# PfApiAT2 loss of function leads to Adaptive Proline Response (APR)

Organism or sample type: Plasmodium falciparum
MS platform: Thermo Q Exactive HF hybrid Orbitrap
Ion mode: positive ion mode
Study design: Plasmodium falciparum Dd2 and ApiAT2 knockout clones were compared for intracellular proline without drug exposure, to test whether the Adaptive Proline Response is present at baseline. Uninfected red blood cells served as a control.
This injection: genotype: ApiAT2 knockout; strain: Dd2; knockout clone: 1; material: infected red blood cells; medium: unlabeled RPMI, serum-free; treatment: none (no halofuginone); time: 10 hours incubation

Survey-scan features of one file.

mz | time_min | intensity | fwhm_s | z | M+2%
173.132 | 1.95 | 5.3e5 | 4 | - | -
299.138 | 1.95 | 5.1e5 | 5 | - | -
245.174 | 1.95 | 4.6e5 | 3 | - | -
254.211 | 1.95 | 4.4e5 | 4 | - | -
114.092 | 1.95 | 3.9e5 | 7 | - | -
250.177 | 1.95 | 3.7e5 | 2 | - | -
84.835 | 1.95 | 3.2e5 | 3 | - | -
240.232 | 1.95 | 3.0e5 | 3 | - | -
337.637 | 1.95 | 2.8e5 | 3 | - | -
339.053 | 1.95 | 2.5e5 | 3 | - | -
210.157 | 1.95 | 2.4e5 | 3 | - | -
221.175 | 1.95 | 2.4e5 | 3 | - | -
268.263 | 1.95 | 2.2e5 | 4 | - | -
191.143 | 1.96 | 8.2e5 | 3 | 1 | -
163.148 | 1.96 | 5.0e5 | 3 | - | -
136.021 | 1.96 | 3.0e5 | 4 | - | -
261.242 | 1.96 | 2.3e5 | 6 | - | -
358.308 | 1.96 | 6.6e5 | 2 | - | -
724.526 | 1.96 | 5.7e5 | 3 | 1 | -
170.154 | 1.96 | 3.2e5 | 3 | - | -
227.164 | 1.96 | 2.7e5 | 4 | - | -
209.153 | 1.97 | 1.2e6 | 4 | - | -
408.307 | 1.97 | 1.1e6 | 3 | 1 | -
522.223 | 1.97 | 4.9e5 | 3 | - | -
181.158 | 1.97 | 3.9e5 | 3 | - | -
325.118 | 1.97 | 3.8e5 | 6 | - | -
561.310 | 1.97 | 3.7e5 | 4 | - | -
290.159 | 1.97 | 3.3e5 | 4 | - | -
184.169 | 1.97 | 2.9e5 | 3 | - | -
356.279 | 1.97 | 2.9e5 | 4 | - | -
191.179 | 1.97 | 2.7e5 | 3 | - | -
153.127 | 1.97 | 2.0e5 | 6 | - | -
305.268 | 1.97 | 3.1e5 | 10 | - | -
673.659 | 1.98 | 8.9e5 | 3 | 1 | -
319.298 | 1.98 | 5.6e5 | 8 | - | -
237.185 | 1.98 | 4.1e5 | 6 | - | -
175.148 | 1.98 | 3.6e5 | 4 | - | -
671.644 | 1.98 | 2.8e5 | 2 | - | -
380.351 | 1.98 | 2.1e5 | 3 | - | -
647.644 | 1.98 | 1.7e6 | 3 | 1 | 17
